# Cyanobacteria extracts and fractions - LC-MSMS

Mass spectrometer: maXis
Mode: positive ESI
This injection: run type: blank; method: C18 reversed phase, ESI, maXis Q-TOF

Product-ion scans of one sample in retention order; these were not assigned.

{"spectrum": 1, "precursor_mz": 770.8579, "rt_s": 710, "msms": [[90.944,6],[158.940,16],[226.933,100],[362.916,19],[430.906,5]]}

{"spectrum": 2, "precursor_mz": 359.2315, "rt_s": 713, "msms": [[90.943,46],[156.964,4],[158.940,25],[226.934,12],[315.186,3],[357.198,7],[359.231,100]]}

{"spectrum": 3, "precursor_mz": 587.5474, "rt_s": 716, "msms": [[90.946,2],[146.979,2],[158.943,3],[200.933,2],[216.954,2],[226.933,4],[244.987,2],[313.018,2],[315.175,3],[317.194,2],[319.037,2],[380.971,2],[452.000,2],[587.550,100]]}

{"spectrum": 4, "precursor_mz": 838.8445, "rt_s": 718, "msms": [[158.940,16],[226.934,100],[294.926,11],[362.919,46],[430.904,25],[498.900,7]]}

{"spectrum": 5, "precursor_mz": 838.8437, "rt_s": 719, "msms": [[90.944,6],[158.940,14],[226.934,100],[294.922,11],[362.917,44],[363.918,7],[430.907,34],[498.896,7]]}

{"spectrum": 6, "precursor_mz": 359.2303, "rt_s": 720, "msms": [[90.943,34],[158.940,32],[170.009,5],[188.978,5],[222.058,5],[222.954,5],[226.933,19],[357.187,6],[359.232,100]]}

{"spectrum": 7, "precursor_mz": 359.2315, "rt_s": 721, "msms": [[90.944,56],[158.940,37],[180.967,4],[226.934,22],[357.157,6],[357.193,5],[359.231,100]]}

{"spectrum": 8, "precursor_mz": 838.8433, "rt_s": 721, "msms": [[158.939,9],[200.931,5],[226.934,100],[227.936,6],[294.926,15],[362.919,27],[430.907,27],[498.896,6]]}

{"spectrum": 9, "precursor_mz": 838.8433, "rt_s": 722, "msms": [[90.946,5],[158.940,15],[226.933,100],[294.926,12],[362.917,44],[430.909,35],[498.895,8]]}

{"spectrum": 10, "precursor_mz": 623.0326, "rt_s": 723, "msms": [[216.905,12],[226.932,21],[331.943,9],[351.948,8],[393.962,12],[413.971,14],[415.958,12],[455.981,17],[475.988,13],[477.985,32],[540.002,82],[541.010,10],[558.018,26],[623.033,100]]}

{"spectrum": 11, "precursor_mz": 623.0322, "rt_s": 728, "msms": [[158.941,9],[216.904,10],[226.934,8],[331.945,7],[393.965,15],[413.971,10],[415.964,8],[455.985,13],[475.992,13],[477.986,35],[540.003,82],[541.007,8],[558.013,21],[623.032,100]]}

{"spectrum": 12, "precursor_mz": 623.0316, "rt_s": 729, "msms": [[216.905,7],[331.942,10],[351.950,6],[393.963,19],[413.972,9],[415.966,11],[455.981,15],[475.988,19],[477.986,28],[478.988,6],[540.005,89],[541.009,7],[558.016,24],[623.031,100]]}

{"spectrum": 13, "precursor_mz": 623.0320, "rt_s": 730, "msms": [[289.934,7],[290.915,6],[331.943,11],[351.951,6],[393.964,16],[413.970,10],[415.966,9],[455.983,15],[475.988,20],[477.986,30],[540.003,81],[541.008,9],[558.015,31],[623.032,100]]}

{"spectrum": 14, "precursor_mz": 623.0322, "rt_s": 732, "msms": [[289.929,8],[331.944,7],[351.950,5],[393.964,16],[413.971,13],[415.965,9],[455.983,18],[457.981,6],[475.993,14],[477.985,28],[540.005,71],[541.010,9],[558.015,23],[623.031,100]]}

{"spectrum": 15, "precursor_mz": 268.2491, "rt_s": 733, "msms": [[69.033,6],[97.070,9],[100.081,6],[109.072,7],[137.106,5],[142.136,5],[170.167,8],[184.185,11],[186.202,35],[187.076,6],[187.202,5],[226.235,100],[227.237,20],[268.248,16]]}

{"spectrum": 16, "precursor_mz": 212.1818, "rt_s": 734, "msms": [[69.032,9],[83.051,27],[97.070,9],[98.064,4],[100.081,4],[112.044,4],[114.098,7],[168.154,6],[170.167,100],[171.172,8],[172.066,5],[173.076,9]]}

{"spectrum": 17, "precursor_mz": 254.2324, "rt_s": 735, "msms": [[69.032,4],[83.051,12],[97.070,12],[109.070,6],[114.098,4],[172.065,5],[210.203,6],[212.218,100],[213.097,4],[213.224,10],[254.233,13]]}

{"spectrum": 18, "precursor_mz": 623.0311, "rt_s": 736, "msms": [[289.930,7],[331.942,10],[351.951,6],[393.963,19],[413.971,10],[415.969,10],[455.983,16],[457.979,5],[475.990,16],[477.985,31],[540.005,85],[541.005,11],[558.016,28],[623.032,100]]}

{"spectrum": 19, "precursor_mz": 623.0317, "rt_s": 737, "msms": [[291.927,4],[331.944,7],[333.939,4],[351.951,7],[393.963,14],[413.971,10],[415.966,8],[455.983,16],[475.990,18],[477.987,28],[540.003,76],[541.004,8],[558.016,27],[623.032,100]]}

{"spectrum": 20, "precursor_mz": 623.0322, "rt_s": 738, "msms": [[289.930,5],[331.943,7],[351.949,5],[393.963,15],[413.971,10],[415.965,9],[455.983,14],[457.978,5],[475.990,16],[477.986,27],[540.004,76],[541.009,9],[558.015,23],[623.032,100]]}

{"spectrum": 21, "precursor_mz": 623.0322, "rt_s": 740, "msms": [[289.928,5],[331.944,10],[351.950,7],[393.963,18],[413.970,12],[415.966,11],[455.982,16],[457.978,5],[475.989,19],[477.985,33],[540.004,80],[541.006,10],[558.016,29],[623.032,100]]}

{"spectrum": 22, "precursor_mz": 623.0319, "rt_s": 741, "msms": [[289.931,5],[331.943,10],[351.950,7],[393.964,20],[413.971,11],[415.965,11],[455.981,15],[457.978,6],[475.989,17],[477.986,34],[540.003,85],[541.006,10],[558.014,29],[623.032,100]]}
